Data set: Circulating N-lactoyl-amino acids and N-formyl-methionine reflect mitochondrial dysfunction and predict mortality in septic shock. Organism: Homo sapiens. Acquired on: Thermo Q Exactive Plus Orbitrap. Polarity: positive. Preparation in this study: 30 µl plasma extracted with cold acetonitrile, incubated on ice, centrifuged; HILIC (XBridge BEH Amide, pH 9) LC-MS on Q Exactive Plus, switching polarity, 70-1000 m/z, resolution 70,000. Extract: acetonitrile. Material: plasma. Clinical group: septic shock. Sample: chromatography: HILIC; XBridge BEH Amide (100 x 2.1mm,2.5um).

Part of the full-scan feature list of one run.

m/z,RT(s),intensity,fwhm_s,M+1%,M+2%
838.461,352,3.6e5,17,-,-
442.950,352,2.6e5,13,-,-
560.980,352,2.2e5,11,-,-
143.154,352,2.0e5,5,-,-
540.991,353,6.8e5,6,-,-
622.995,353,4.6e5,6,-,-
929.066,353,4.3e5,5,-,-
552.971,353,3.7e5,6,-,-
371.020,353,3.6e5,7,-,-
939.023,353,2.9e5,5,-,-
688.958,353,1.4e5,15,-,-
529.010,355,9.1e5,5,-,-
543.013,355,9.0e5,7,-,-
847.063,355,9.0e5,6,-,-
441.094,355,8.8e5,5,-,-
611.013,355,8.2e5,6,46,-
581.992,355,8.2e5,5,-,-
789.022,355,7.2e5,7,-,-
605.099,355,6.3e5,5,-,-
652.015,355,6.2e5,7,-,-
693.016,355,6.0e5,6,-,-
523.097,355,5.7e5,5,-,-
687.102,355,5.7e5,5,-,-
499.989,355,5.7e5,6,-,-
207.014,355,5.6e5,7,-,-
634.974,355,5.3e5,7,-,-
734.017,355,5.3e5,5,-,-
377.028,355,5.2e5,6,-,-
359.091,355,5.1e5,5,-,-
459.030,355,4.8e5,7,-,-
253.015,355,4.8e5,7,-,-
663.995,355,4.6e5,6,-,-
871.025,355,4.2e5,6,-,-
953.028,355,4.0e5,5,-,-
775.019,355,4.0e5,5,-,-
603.034,355,3.2e5,7,-,-
828.000,355,3.2e5,7,-,-
839.981,355,3.2e5,6,-,-
757.978,355,3.0e5,6,-,-
816.021,355,3.0e5,5,-,-
566.974,355,2.9e5,5,-,-
101.071,355,2.9e5,6,-,-
123.053,355,2.8e5,6,-,-
745.622,355,2.2e5,33,-,-
675.976,356,4.4e5,6,-,-
541.033,356,3.6e5,6,-,-
400.989,356,2.8e5,5,-,-
716.977,356,2.7e5,9,-,-
128.948,357,8.1e5,17,-,-
364.047,357,4.5e5,9,-,-
446.049,357,2.6e5,7,-,-
269.062,357,2.1e5,24,-,-
850.942,357,1.8e5,8,-,-
87.977,358,8.7e5,36,-,-
282.043,358,5.7e5,9,-,-
563.038,358,5.2e5,6,-,-
351.019,358,5.1e5,33,-,-
253.999,358,4.2e5,12,-,-
645.041,358,3.6e5,6,-,-
110.071,358,3.6e5,9,-,-
727.043,358,3.1e5,7,-,-
501.987,358,2.2e5,9,-,-
747.996,358,2.0e5,7,-,-
481.036,359,7.6e5,7,-,-
396.022,359,7.4e5,6,-,-
337.981,359,6.4e5,7,-,-
340.991,359,6.4e5,7,-,-
187.007,359,6.2e5,3,-,-
478.025,359,5.8e5,7,-,-
560.029,359,5.3e5,7,-,-
257.009,359,5.3e5,7,-,-
422.994,359,4.0e5,7,-,-
583.990,359,3.9e5,6,-,-
419.983,359,3.6e5,6,-,-
504.997,359,3.6e5,6,-,-
587.000,359,3.1e5,6,-,-
642.031,359,2.8e5,7,-,-
669.002,359,1.8e5,5,-,-
724.034,359,1.7e5,7,-,-
187.016,359,1.6e5,8,-,-
587.039,360,3.9e5,6,-,-
423.033,360,3.9e5,8,-,-
296.065,360,3.7e5,5,-,-
715.956,360,3.4e5,17,-,-
446.995,360,1.8e5,6,-,-
128.961,360,1.8e5,13,-,-
362.094,362,9.2e5,6,-,-
259.027,362,8.7e5,7,-,-
250.102,362,6.9e5,6,-,-
505.036,362,3.8e5,8,-,-
268.970,362,3.6e5,6,-,-
684.925,362,3.5e5,25,-,-
281.009,362,3.2e5,9,-,-
187.009,362,2.6e5,7,-,-
186.910,362,2.3e5,32,-,-
364.992,362,2.3e5,5,-,-
541.951,362,1.8e5,18,-,-
284.062,362,1.6e5,7,-,-
128.949,363,8.5e5,6,-,-
217.082,363,7.1e5,6,-,-
104.956,363,5.5e5,33,-,-
239.064,363,5.0e5,6,-,-
283.028,363,5.0e5,6,-,-
610.055,363,1.7e5,9,-,-
74.060,363,1.4e5,15,-,-
239.014,364,1.7e5,5,-,-
974.923,365,2.3e5,16,-,-
116.071,365,1.5e5,7,-,-
897.862,365,1.1e5,7,-,-
296.009,366,8.7e5,6,-,-
384.072,366,8.2e5,6,-,-
331.111,366,6.7e5,5,-,-
914.903,366,6.2e5,20,-,-
170.092,366,5.5e5,7,-,-
309.128,366,5.3e5,5,-,-
353.093,366,4.6e5,5,-,-
128.960,366,3.6e5,36,-,-
214.056,366,3.3e5,8,-,-
739.417,366,3.2e5,26,-,-
915.403,366,2.7e5,10,-,-
378.012,366,2.6e5,6,-,-
460.015,366,2.1e5,5,-,-
137.029,366,1.4e5,7,-,-
182.115,367,9.1e5,6,-,-
264.118,367,7.8e5,7,-,-
302.070,367,6.3e5,5,-,-
176.103,367,6.0e5,6,-,-
159.076,367,4.4e5,6,-,-
548.079,367,4.1e5,5,-,-
413.083,367,3.7e5,5,-,-
545.888,367,3.7e5,14,-,-
967.885,367,3.1e5,7,-,-
399.927,367,2.7e5,30,-,-
419.103,367,2.7e5,5,-,-
466.076,367,2.5e5,5,-,-
630.081,367,2.5e5,5,-,-
856.861,367,2.4e5,11,-,-
788.934,367,2.3e5,18,-,-
318.900,367,2.2e5,8,-,-
680.874,367,2.0e5,9,-,-
129.002,367,1.9e5,22,-,-
208.938,367,1.6e5,10,-,-
750.896,368,8.9e5,20,-,-
791.897,368,4.2e5,13,-,-
727.436,368,3.8e5,31,-,-
955.903,368,3.0e5,26,-,-
803.878,368,2.5e5,18,-,-
885.880,368,2.5e5,15,-,-
557.870,368,2.1e5,7,-,-
534.409,368,2.1e5,13,-,-
138.013,368,1.3e5,9,-,-
710.397,368,1.3e5,5,-,-
738.916,370,8.5e5,17,19,-
438.916,370,8.3e5,22,-,-
520.919,370,7.4e5,23,-,-
586.890,370,6.5e5,21,-,-
861.920,370,6.3e5,20,-,-
563.933,370,5.4e5,13,-,-
646.912,370,5.4e5,22,-,-
627.892,370,5.0e5,15,-,-
645.434,370,4.2e5,11,-,-
269.026,370,3.4e5,15,-,-
844.879,370,3.2e5,11,-,-
674.955,370,2.8e5,17,-,-
944.424,370,2.8e5,17,-,-
451.906,370,2.7e5,15,-,-
821.420,370,2.6e5,20,-,-
308.990,370,2.2e5,28,-,-
317.924,370,2.1e5,16,-,-
833.901,370,2.1e5,16,-,-
434.984,370,2.0e5,10,-,-
730.892,370,1.8e5,9,-,-
575.411,370,1.7e5,15,-,-
626.883,370,1.4e5,13,-,-
574.910,371,7.9e5,11,-,-
656.913,371,7.5e5,20,-,-
75.444,371,6.7e5,7,-,-
715.457,371,6.6e5,11,-,-
602.922,371,5.6e5,23,-,-
278.944,371,5.0e5,22,-,-
604.432,371,4.4e5,22,-,-
522.430,371,4.0e5,10,-,-
873.901,371,3.7e5,18,-,-
850.441,371,3.7e5,11,67,-
294.938,371,3.6e5,29,-,-
709.894,371,3.3e5,20,-,-
996.904,371,3.3e5,18,-,-
616.413,371,2.8e5,21,-,-
698.416,371,2.4e5,17,-,-
903.423,371,2.2e5,18,-,-
481.915,371,2.2e5,15,-,-
824.969,371,2.2e5,18,-,-
870.937,371,1.6e5,16,-,-
592.452,372,9.0e5,13,-,-
633.453,372,8.9e5,13,44,-
270.977,372,7.9e5,34,-,-
674.455,372,7.8e5,28,-,-
533.908,372,7.5e5,20,-,-
820.919,372,6.8e5,20,21,-
742.967,372,6.4e5,11,-,-
104.957,372,6.2e5,7,-,-
104.980,372,5.5e5,6,-,-
902.922,372,5.4e5,20,-,-
756.458,372,5.1e5,10,-,-
105.005,372,4.4e5,8,-,-
439.925,372,4.3e5,15,-,-
268.949,372,4.3e5,10,-,-
984.924,372,3.9e5,8,-,-
554.999,372,3.4e5,15,-,-
524.952,372,3.4e5,22,-,-
780.419,372,3.4e5,13,54,-
187.080,372,3.0e5,34,-,-
442.950,372,3.0e5,9,-,-
186.966,372,2.9e5,30,-,-
688.958,372,2.7e5,11,-,-
706.932,372,2.5e5,18,-,-
926.882,372,2.5e5,17,-,-
123.003,372,2.1e5,9,-,-
106.971,372,1.6e5,23,-,-
73.551,372,1.2e5,6,-,-
73.238,372,9.0e4,7,-,-
668.893,373,8.7e5,20,-,-
351.024,373,8.6e5,32,-,-
786.953,373,8.4e5,10,-,-
720.014,373,8.1e5,6,47,-
518.966,373,7.5e5,22,-,-
638.011,373,7.5e5,7,-,-
826.480,373,7.3e5,8,60,-
269.022,373,7.1e5,33,-,-
433.035,373,6.9e5,9,-,-
884.021,373,5.8e5,7,-,-
78.107,373,5.4e5,8,-,-
773.498,373,5.4e5,7,75,-
768.438,373,5.3e5,13,52,-
460.924,373,5.1e5,25,-,-
515.047,373,5.0e5,7,-,-
920.463,373,3.9e5,13,-,-
212.972,373,3.9e5,25,-,-
269.048,373,3.6e5,14,-,-
679.514,373,3.5e5,6,-,-
564.909,373,3.4e5,22,-,-
187.009,373,3.4e5,9,-,-
843.519,373,3.3e5,6,-,-
855.500,373,3.2e5,7,-,-
360.947,373,3.1e5,20,-,-
761.517,373,2.9e5,6,-,-
884.521,373,2.8e5,6,-,-
186.978,373,2.8e5,13,-,-
71.657,373,2.7e5,11,-,-
93.667,373,2.6e5,6,-,-
664.996,373,2.5e5,7,-,-
169.980,373,2.2e5,32,-,-
146.016,373,2.2e5,8,-,-
990.486,373,2.1e5,6,-,-
187.024,373,1.8e5,18,-,-
747.001,373,1.7e5,9,-,-
128.970,373,1.6e5,13,-,-
80.769,373,1.6e5,9,-,-
80.948,373,1.4e5,13,-,-
89.880,373,1.3e5,5,-,-
604.932,373,1.3e5,10,-,-
931.942,374,8.8e5,9,56,-
744.477,374,8.6e5,7,-,-
854.999,374,7.5e5,8,-,-
785.479,374,7.1e5,8,-,-
551.450,374,6.6e5,21,47,-
510.449,374,6.6e5,14,65,-
802.018,374,6.5e5,8,73,-
960.964,374,6.3e5,8,66,-
896.002,374,6.1e5,6,58,-
838.462,374,5.9e5,9,-,-
728.914,374,5.6e5,14,-,-
943.924,374,5.1e5,10,-,-
937.002,374,4.7e5,6,-,-
810.916,374,4.5e5,10,-,-
432.980,374,4.5e5,15,-,-
809.440,374,4.4e5,20,137,-
879.462,374,4.4e5,8,-,-
292.942,374,4.1e5,33,-,-
891.444,374,4.1e5,11,117,-
908.482,374,4.0e5,7,-,-
950.961,374,3.8e5,11,-,-
84.556,374,3.8e5,7,-,-
949.486,374,3.7e5,6,-,-
87.218,374,3.2e5,7,-,-
481.428,374,2.8e5,22,-,-
973.447,374,2.7e5,23,-,-
766.928,374,2.7e5,15,-,-
87.749,374,2.1e5,30,-,-
554.943,374,1.9e5,14,-,-
128.962,374,1.7e5,15,-,-
252.953,374,1.7e5,16,-,-
226.983,375,7.9e5,10,-,-
686.435,375,4.7e5,14,-,-
563.431,375,4.6e5,22,-,-
624.929,375,3.8e5,14,-,-
862.422,375,3.0e5,17,-,-
657.414,375,2.9e5,14,-,-
868.955,375,2.8e5,15,-,-
985.427,375,2.3e5,8,-,-
879.964,375,2.1e5,7,-,-
745.655,375,1.6e5,13,-,-
89.969,375,1.2e5,6,-,-
105.004,376,4.3e5,10,-,-
542.927,376,3.2e5,20,-,-
462.903,376,1.1e5,6,-,-
187.006,378,8.4e5,9,-,-
504.888,378,7.9e5,3,-,-
356.913,378,7.4e5,5,-,-
422.885,378,6.9e5,5,-,-
627.022,378,6.1e5,3,-,-
400.903,378,3.7e5,6,-,-
340.882,378,3.5e5,14,-,-
463.886,378,2.9e5,18,-,-
378.921,378,2.8e5,22,-,-
446.846,378,2.1e5,6,-,-
443.013,379,8.7e5,5,24,13
486.977,379,7.9e5,5,-,-
441.034,379,6.2e5,5,26,-
140.068,379,5.4e5,6,-,-
318.900,379,4.5e5,6,-,-
568.980,379,4.3e5,3,-,-
244.079,379,3.5e5,5,-,-
296.918,379,2.4e5,5,-,-
548.977,379,2.3e5,5,-,-
570.959,379,2.1e5,5,-,-
592.940,379,2.0e5,5,-,-
526.969,379,1.9e5,6,-,-
546.997,379,1.6e5,3,-,-
488.975,379,1.3e5,3,-,-
652.960,379,1.3e5,3,-,-
146.117,379,1.2e5,18,-,-
466.993,379,1.1e5,5,-,-
716.940,379,8.6e4,5,-,-
695.072,380,8.0e5,5,43,41
198.085,380,7.1e5,6,8,-
717.054,380,6.1e5,5,48,30
739.036,380,5.1e5,5,52,35
209.073,380,2.9e5,6,-,-
264.119,380,2.3e5,6,-,-
779.028,380,1.7e5,5,-,-
78.956,380,1.3e5,13,-,-
823.018,380,1.1e5,4,-,-
367.109,380,1.1e5,4,-,-
370.999,380,1.1e5,6,-,-
200.176,380,8.7e4,5,-,-
697.988,380,8.0e4,4,-,-
629.126,381,9.0e5,5,55,36
86.096,381,8.2e5,16,-,-
155.043,381,6.2e5,5,-,-
165.051,381,2.7e5,11,-,-
262.081,381,2.6e5,6,-,-
260.074,381,2.4e5,4,29,-
353.023,381,2.3e5,5,-,-
375.005,381,2.0e5,5,-,-
159.113,381,2.0e5,8,-,-
331.111,381,2.0e5,5,-,-
152.032,381,1.8e5,6,-,-
285.069,381,1.2e5,5,-,-
203.102,381,1.1e5,7,-,-
268.101,381,9.7e4,5,-,-
367.991,381,9.5e4,6,-,-
78.765,381,9.5e4,5,-,-
172.072,381,9.3e4,21,-,-
263.056,381,8.6e4,7,-,-
227.064,381,8.1e4,6,-,-
288.119,381,8.0e4,6,-,-
271.090,381,5.7e4,6,-,-
330.098,381,5.5e4,7,-,-
231.109,381,5.0e4,7,-,-
389.973,381,4.3e4,6,-,-
112.087,381,3.5e4,18,-,-
176.103,382,3.2e5,6,-,-
249.119,382,2.5e5,7,-,-
185.032,382,1.6e5,7,-,-
379.149,382,1.6e5,7,-,-
263.088,382,9.1e4,6,-,-
324.149,382,7.8e4,7,-,-
156.070,382,7.7e4,6,-,-
124.024,382,6.4e4,4,-,-
375.139,382,6.3e4,6,-,-
115.087,382,5.6e4,20,-,-
386.124,382,4.9e4,12,-,-
264.090,382,4.3e4,7,-,-
161.128,382,4.1e4,16,-,-
217.155,382,3.7e4,7,-,-
392.116,383,2.1e5,10,-,-
395.117,383,1.0e5,10,-,-
82.052,383,6.5e4,18,-,-
93.045,383,5.7e4,12,-,-
229.155,383,4.5e4,18,-,-
171.090,383,3.8e4,18,-,-
263.124,385,3.3e5,8,11,-
83.060,385,2.1e5,23,-,-
95.060,385,1.1e5,15,-,-
257.074,386,4.6e5,12,10,-
279.056,386,2.0e5,7,-,-
257.062,386,1.8e5,10,12,31
157.074,386,1.5e5,12,-,-
430.161,386,8.9e4,12,-,-
